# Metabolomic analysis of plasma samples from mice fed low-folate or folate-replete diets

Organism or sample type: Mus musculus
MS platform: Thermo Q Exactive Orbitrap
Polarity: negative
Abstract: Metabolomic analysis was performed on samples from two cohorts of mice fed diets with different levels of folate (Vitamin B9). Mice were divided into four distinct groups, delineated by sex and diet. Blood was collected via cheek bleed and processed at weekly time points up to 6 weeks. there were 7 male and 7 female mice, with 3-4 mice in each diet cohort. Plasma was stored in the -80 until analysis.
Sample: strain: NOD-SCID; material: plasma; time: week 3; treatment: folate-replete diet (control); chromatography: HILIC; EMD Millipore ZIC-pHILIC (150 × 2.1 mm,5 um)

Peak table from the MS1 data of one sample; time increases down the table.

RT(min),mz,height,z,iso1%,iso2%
11.98,187.025,4.4e4,-,-,-
11.98,873.677,3.3e4,-,-,-
12.00,205.036,3.3e5,1,11,-
12.00,173.958,1.4e5,-,-,-
12.00,206.047,5.6e4,-,-,-
12.00,145.099,5.0e4,-,-,-
12.00,335.903,4.1e4,-,-,-
12.00,328.926,4.0e4,-,-,-
12.02,168.982,1.2e5,-,-,-
12.02,236.024,1.1e5,-,-,-
12.02,205.973,7.9e4,-,-,-
12.02,236.106,5.2e4,-,-,-
12.02,112.937,5.1e4,-,-,-
12.02,320.897,4.4e4,-,-,-
12.02,312.009,4.2e4,-,-,-
12.02,259.921,3.2e4,-,-,-
12.04,305.070,1.3e5,2,30,-
12.04,166.976,6.0e4,-,-,-
12.04,661.120,4.6e4,-,-,-
12.04,221.155,4.6e4,-,-,-
12.04,180.959,4.2e4,-,-,-
12.04,337.900,4.0e4,-,-,-
12.04,306.571,3.6e4,-,-,-
12.04,281.151,3.4e4,-,-,-
12.06,614.152,1.2e5,1,25,34
12.06,209.031,1.2e5,-,-,-
12.06,633.131,8.3e4,-,-,-
12.06,655.113,5.4e4,-,-,-
12.06,406.904,4.9e4,-,-,-
12.06,246.062,3.4e4,-,-,-
12.06,677.094,3.3e4,-,-,-
12.08,308.073,1.6e5,2,25,-
12.08,639.138,1.3e5,-,-,-
12.08,390.982,7.1e4,-,-,-
12.08,204.914,4.1e4,-,-,-
12.08,438.848,3.3e4,-,-,-
12.08,156.067,3.1e4,-,-,-
12.10,313.005,1.5e5,-,-,-
12.10,259.013,3.3e4,-,-,-
12.12,228.932,4.4e4,-,-,-
12.12,215.057,4.3e4,-,-,-
12.14,276.932,7.0e4,-,-,-
12.14,418.909,5.2e4,-,-,-
12.14,189.041,5.0e4,-,-,-
12.16,287.954,2.5e5,-,-,-
12.16,258.922,1.9e5,-,-,-
12.16,162.961,8.5e4,-,-,-
12.16,365.932,6.6e4,-,-,-
12.16,257.925,5.7e4,-,-,-
12.16,554.126,3.8e4,-,-,-
12.18,366.928,2.8e5,1,17,-
12.18,340.932,2.5e5,1,14,10
12.18,270.940,1.9e5,-,-,-
12.18,262.954,1.7e5,-,-,-
12.18,209.977,1.1e5,-,-,-
12.18,348.918,1.1e5,-,-,-
12.18,289.950,9.8e4,1,24,-
12.18,269.943,5.5e4,-,-,-
12.18,138.988,5.3e4,-,-,-
12.18,358.881,4.7e4,-,-,-
12.18,110.970,4.4e4,-,-,-
12.18,150.963,4.3e4,-,-,-
12.18,200.966,3.7e4,-,-,-
12.18,216.935,3.2e4,-,-,-
12.20,198.955,1.9e5,-,-,-
12.20,444.905,6.9e4,-,-,-
12.20,290.947,6.8e4,-,-,-
12.20,373.040,5.6e4,-,-,-
12.22,247.058,5.6e4,-,-,-
12.22,197.959,4.2e4,-,-,-
12.22,217.036,4.1e4,-,-,-
12.22,229.047,3.6e4,-,-,-
12.24,348.904,3.5e5,-,-,-
12.24,270.926,2.7e5,-,-,-
12.24,330.893,2.3e5,-,-,-
12.24,158.935,1.4e5,-,-,-
12.24,216.919,1.1e5,-,-,-
12.24,260.874,8.6e4,-,-,-
12.24,238.901,5.6e4,-,-,-
12.24,224.907,4.3e4,-,-,-
12.26,238.892,1.8e5,-,-,-
12.26,218.945,1.7e5,-,-,-
12.26,449.025,1.7e5,-,-,-
12.26,253.915,1.7e5,-,-,-
12.26,254.912,1.5e5,-,-,-
12.26,356.890,8.1e4,-,-,-
12.26,336.870,6.9e4,-,-,-
12.26,374.900,6.8e4,-,-,-
12.26,229.003,6.2e4,-,-,-
12.26,358.841,5.6e4,-,-,-
12.26,217.949,3.9e4,-,-,-
12.28,143.108,3.9e5,-,-,-
12.28,134.916,7.4e4,-,-,-
12.28,232.875,4.7e4,-,-,-
12.28,320.884,4.5e4,-,-,-
12.28,200.987,4.0e4,-,-,-
12.30,456.809,3.0e5,-,-,-
12.30,176.934,1.2e5,-,-,-
12.30,472.783,8.7e4,-,-,-
12.30,216.898,5.7e4,-,-,-
12.30,458.805,5.4e4,-,-,-
12.30,312.882,3.8e4,-,-,-
12.32,218.906,3.0e5,-,-,-
12.32,308.049,1.9e5,-,-,-
12.32,194.918,1.8e5,-,-,-
12.32,175.937,1.3e5,-,-,-
12.32,434.827,7.4e4,-,-,-
12.32,427.998,6.7e4,-,-,-
12.32,156.927,5.9e4,-,-,-
12.32,332.838,4.6e4,-,-,-
12.32,185.893,4.2e4,-,-,-
12.32,356.834,3.8e4,-,-,-
12.32,196.886,3.7e4,-,-,-
12.34,176.917,4.2e5,-,-,-
12.34,97.960,3.2e5,-,-,-
12.34,352.834,1.3e5,-,-,-
12.34,316.862,1.0e5,-,-,-
12.34,198.920,6.6e4,-,-,-
12.34,198.928,6.1e4,-,-,-
12.34,436.812,4.6e4,-,-,-
12.34,382.830,3.9e4,-,-,-
12.34,92.022,3.3e4,-,-,-
12.34,127.052,3.2e4,-,-,-
12.36,254.895,3.8e5,-,-,-
12.36,232.884,2.7e5,-,-,-
12.36,330.843,2.6e5,-,-,-
12.36,276.877,1.4e5,-,-,-
12.36,79.957,1.3e5,-,-,-
12.36,406.016,1.3e5,-,-,-
12.36,292.896,1.1e5,-,-,-
12.36,254.904,1.0e5,-,-,-
12.36,238.880,8.2e4,-,-,-
12.36,280.891,7.9e4,-,-,-
12.36,570.741,5.7e4,-,-,-
12.36,414.821,5.1e4,-,-,-
12.36,237.883,5.0e4,-,-,-
12.36,178.913,4.3e4,-,-,-
12.36,547.947,4.0e4,-,-,-
12.36,113.061,3.9e4,-,-,-
12.36,207.103,3.5e4,-,-,-
12.36,155.083,3.2e4,-,-,-
12.38,314.877,2.2e5,-,-,-
12.38,294.887,1.0e5,-,-,-
12.38,218.914,7.8e4,-,-,-
12.38,259.840,4.4e4,-,-,-
12.38,354.830,3.9e4,-,-,-
12.38,256.891,3.7e4,-,-,-
12.38,120.938,3.1e4,-,-,-
12.40,138.971,3.6e5,-,-,-
12.40,396.826,8.2e4,-,-,-
12.40,136.940,6.7e4,-,-,-
12.40,434.827,6.0e4,-,-,-
12.40,217.909,5.1e4,-,-,-
12.40,353.900,4.5e4,-,-,-
12.40,554.764,4.4e4,-,-,-
12.40,592.733,3.7e4,-,-,-
12.40,234.880,3.2e4,-,-,-
12.40,95.025,3.2e4,-,-,-
12.42,314.865,3.7e5,1,14,-
12.42,434.814,1.7e5,-,-,-
12.42,450.791,1.1e5,-,-,-
12.42,338.855,1.1e5,-,-,-
12.42,576.760,6.8e4,-,-,-
12.42,213.187,3.4e4,-,-,-
12.44,87.009,4.2e5,-,-,-
12.44,391.033,2.9e5,1,20,-
12.44,128.997,2.9e5,-,-,-
12.44,296.974,1.2e5,-,-,-
12.44,199.000,1.0e5,-,-,-
12.44,152.918,7.4e4,-,-,-
12.44,278.912,7.3e4,-,-,-
12.44,146.025,5.5e4,-,-,-
12.44,279.953,4.2e4,-,-,-
12.44,358.869,3.8e4,-,-,-
12.44,330.852,3.6e4,-,-,-
12.46,288.988,4.1e5,-,-,-
12.46,238.892,1.1e5,-,-,-
12.46,312.934,9.4e4,-,-,-
12.46,390.037,7.9e4,-,-,-
12.46,206.946,5.7e4,-,-,-
12.46,336.848,4.7e4,-,-,-
12.46,895.592,3.6e4,-,-,-
12.46,842.562,3.6e4,-,-,-
12.48,191.027,3.9e5,-,-,-
12.48,191.032,1.8e5,-,-,-
12.48,158.935,1.2e5,-,-,-
12.48,408.925,9.1e4,-,-,-
12.48,191.049,6.5e4,-,-,-
12.48,310.957,5.6e4,-,-,-
12.48,170.119,4.9e4,-,-,-
12.48,214.987,4.3e4,-,-,-
12.48,124.041,4.0e4,-,-,-
12.48,153.092,3.7e4,-,-,-
12.48,232.989,3.3e4,-,-,-
12.50,450.949,3.9e5,1,19,-
12.50,310.970,3.2e5,-,-,-
12.50,147.030,3.0e5,-,-,-
12.50,231.000,2.3e5,1,19,-
12.50,126.989,1.5e5,-,-,-
12.50,432.939,9.9e4,-,-,-
12.50,166.051,4.3e4,-,-,-
12.50,224.907,4.1e4,-,-,-
12.50,288.919,3.6e4,-,-,-
12.52,212.990,3.5e5,-,-,-
12.52,217.017,1.7e5,-,-,-
12.52,154.999,1.0e5,-,-,-
12.52,449.952,9.8e4,-,-,-
12.52,216.919,8.3e4,-,-,-
12.52,405.018,7.3e4,-,-,-
12.52,260.874,6.2e4,-,-,-
12.52,310.979,5.7e4,-,-,-
12.52,246.978,5.2e4,-,-,-
12.52,169.000,5.2e4,-,-,-
12.52,250.987,4.8e4,-,-,-
12.52,286.004,4.1e4,-,-,-
12.52,199.098,3.3e4,-,-,-
12.52,128.987,3.2e4,-,-,-
12.53,213.002,2.0e5,-,-,-
12.53,332.951,1.2e5,-,-,-
12.53,252.982,8.8e4,-,-,-
12.53,332.939,5.7e4,-,-,-
12.53,130.999,4.9e4,-,-,-
12.53,354.934,4.8e4,-,-,-
12.53,873.675,4.1e4,-,-,-
12.53,332.961,4.0e4,-,-,-
12.55,125.900,2.1e5,-,-,-
12.55,189.125,1.6e5,-,-,-
12.55,405.029,8.9e4,-,-,-
12.55,250.958,3.6e4,-,-,-
12.55,230.987,3.5e4,-,-,-
12.55,117.056,3.4e4,-,-,-
12.57,191.035,9.4e4,-,-,-
12.59,205.036,2.6e5,1,8,-
12.59,157.015,1.5e5,-,-,-
12.59,191.091,1.4e5,-,-,-
12.59,234.984,1.2e5,-,-,-
12.59,196.867,1.1e5,-,-,-
12.59,273.014,4.4e4,-,-,-
12.59,256.987,4.1e4,-,-,-
12.59,190.993,3.5e4,-,-,-
12.59,345.080,3.4e4,-,-,-
12.61,96.978,1.5e5,-,-,-
12.63,251.042,4.8e4,-,-,-
12.63,313.005,3.2e4,-,-,-
12.65,191.088,6.7e4,-,-,-
12.65,251.032,4.9e4,-,-,-
12.65,171.075,3.1e4,-,-,-
12.67,238.901,3.8e4,-,-,-
12.67,216.831,3.2e4,-,-,-
12.67,92.022,3.2e4,-,-,-
12.69,270.926,3.3e4,-,-,-
12.71,133.015,7.3e4,-,-,-
12.71,285.155,6.9e4,-,-,-
12.73,121.030,2.8e5,-,-,-
12.73,305.049,1.2e5,-,-,-
12.75,191.013,1.7e5,-,-,-
12.77,887.567,5.2e4,1,47,-
12.77,167.108,3.7e4,-,-,-
12.77,286.014,3.6e4,-,-,-
12.79,308.058,5.2e4,-,-,-
12.79,259.921,4.6e4,-,-,-
12.79,140.072,4.5e4,-,-,-
12.81,190.952,4.9e4,-,-,-
12.81,163.074,3.3e4,-,-,-
12.83,85.030,1.2e5,-,-,-
12.83,173.046,4.6e4,-,-,-
12.83,187.062,3.2e4,-,-,-
12.85,258.921,2.1e5,-,-,-
12.85,174.947,1.7e5,-,-,-
12.85,198.955,1.6e5,-,-,-
12.85,396.866,5.3e4,-,-,-
12.85,141.092,4.5e4,-,-,-
12.85,277.145,3.7e4,-,-,-
12.87,154.999,9.3e4,-,-,-
12.87,234.914,8.9e4,-,-,-
12.87,312.892,3.6e4,-,-,-
12.89,159.114,8.4e4,-,-,-
12.89,335.903,5.4e4,-,-,-
12.91,252.925,5.9e4,-,-,-
12.93,336.899,1.7e5,1,25,-
12.93,155.947,1.2e5,-,-,-
12.93,406.903,9.4e4,1,27,-
12.93,116.929,4.6e4,-,-,-
12.93,158.944,4.2e4,-,-,-
12.95,194.906,9.1e4,-,-,-
12.95,234.922,5.3e4,-,-,-
12.95,356.063,5.3e4,-,-,-
12.95,370.870,5.2e4,-,-,-
12.95,118.952,4.5e4,-,-,-
12.95,174.963,4.0e4,-,-,-
12.95,256.896,3.4e4,-,-,-
12.95,236.922,3.3e4,-,-,-
12.97,170.997,1.7e5,-,-,-
12.97,265.148,3.3e4,-,-,-
12.99,310.903,1.2e5,-,-,-
12.99,208.935,1.2e5,-,-,-
12.99,154.063,8.6e4,-,-,-
12.99,154.966,5.5e4,-,-,-
12.99,286.913,4.9e4,-,-,-
12.99,210.932,4.6e4,-,-,-
13.01,306.077,3.9e4,-,-,-
13.01,380.863,3.5e4,-,-,-
13.03,139.007,1.8e5,-,-,-
13.07,76.970,4.1e5,-,-,-
13.07,121.030,2.5e5,-,-,-
13.07,204.914,7.3e4,-,-,-
13.09,292.892,2.2e5,-,-,-
13.09,156.944,1.1e5,-,-,-
13.09,180.959,5.2e4,-,-,-
13.09,293.892,4.7e4,-,-,-
13.09,244.906,4.2e4,-,-,-
13.11,174.955,1.5e5,-,-,-
13.11,194.940,1.1e5,-,-,-
13.11,233.925,7.9e4,-,-,-
13.11,94.993,5.6e4,-,-,-
13.11,156.955,5.2e4,-,-,-
13.11,219.172,4.3e4,-,-,-
13.13,173.958,2.2e5,-,-,-
13.13,276.932,9.4e4,-,-,-
13.13,320.896,5.9e4,-,-,-
13.15,262.908,3.2e4,-,-,-
13.17,222.916,5.7e4,-,-,-
13.17,224.916,4.6e4,-,-,-
13.19,237.125,3.4e5,-,-,-
13.19,228.932,1.0e5,-,-,-
13.19,298.914,9.9e4,-,-,-
13.19,358.881,7.7e4,1,20,-
13.21,246.930,3.3e4,-,-,-
13.21,134.961,3.2e4,-,-,-
13.21,312.012,3.1e4,-,-,-
13.25,188.940,8.4e4,-,-,-
13.25,221.155,4.8e4,-,-,-
13.27,96.970,2.8e5,-,-,-
13.27,134.973,8.1e4,-,-,-
13.27,78.959,7.6e4,-,-,-
13.27,206.950,4.5e4,-,-,-
13.27,234.933,3.2e4,-,-,-
13.38,238.871,3.9e4,-,-,-
13.40,80.965,2.3e5,-,-,-
13.40,240.871,6.0e4,-,-,-
13.42,389.038,7.1e4,-,-,-
13.42,237.872,3.4e4,-,-,-
13.44,386.034,1.2e5,1,16,11
13.44,234.873,3.1e4,-,-,-
13.50,313.187,4.1e5,-,-,-
13.50,121.030,2.4e5,-,-,-
13.50,319.064,1.8e5,-,-,-
13.54,265.058,1.7e5,-,-,-
13.54,269.074,4.8e4,-,-,-
13.54,285.039,4.6e4,-,-,-
13.54,334.143,3.8e4,-,-,-
13.54,141.067,3.1e4,-,-,-
13.56,353.179,7.6e4,-,-,-
13.56,181.060,5.5e4,-,-,-
13.56,419.151,4.2e4,-,-,-
13.56,427.010,3.8e4,-,-,-
13.58,185.091,2.6e5,1,7,-
13.58,331.185,5.2e4,1,20,-
13.60,203.089,9.0e4,-,-,-
13.62,229.081,3.7e4,-,-,-
13.64,80.965,2.7e5,-,-,-
13.64,153.113,2.6e5,-,-,-
13.64,121.030,2.5e5,-,-,-
13.64,146.102,2.1e5,-,-,-
13.66,115.077,1.8e5,-,-,-
13.68,219.067,7.8e4,-,-,-
13.68,96.009,4.8e4,-,-,-
13.68,243.082,3.9e4,-,-,-
13.70,291.056,1.0e5,-,-,-
13.70,251.063,5.0e4,-,-,-
13.70,307.030,3.1e4,-,-,-
13.74,321.201,7.8e4,-,-,-
13.74,381.204,4.1e4,-,-,-
13.76,94.993,6.3e4,-,-,-
13.76,287.040,4.2e4,-,-,-
13.76,357.028,3.8e4,-,-,-
13.78,76.970,3.7e5,-,-,-
13.78,314.190,5.4e4,-,-,-
13.80,121.030,2.6e5,-,-,-
13.88,115.077,1.9e5,-,-,-
13.88,356.187,3.3e4,-,-,-
13.90,80.965,2.6e5,-,-,-
13.94,78.959,5.4e4,-,-,-
13.96,125.900,7.3e4,-,-,-
13.98,143.108,3.9e5,-,-,-
14.00,128.997,2.6e5,-,-,-
14.02,80.965,2.7e5,-,-,-
14.02,115.077,1.8e5,-,-,-
14.02,341.193,1.6e5,1,13,-
14.02,315.046,3.6e4,-,-,-
14.06,362.149,5.1e4,-,-,-
14.08,271.082,3.4e4,-,-,-
14.10,121.030,2.6e5,-,-,-
14.10,235.079,2.2e5,-,-,-
14.10,293.064,1.1e5,-,-,-
14.10,347.217,9.4e4,-,-,-
14.10,211.061,7.7e4,-,-,-
14.10,357.225,4.8e4,-,-,-
14.10,251.053,3.3e4,-,-,-
14.12,138.094,3.8e5,-,-,-
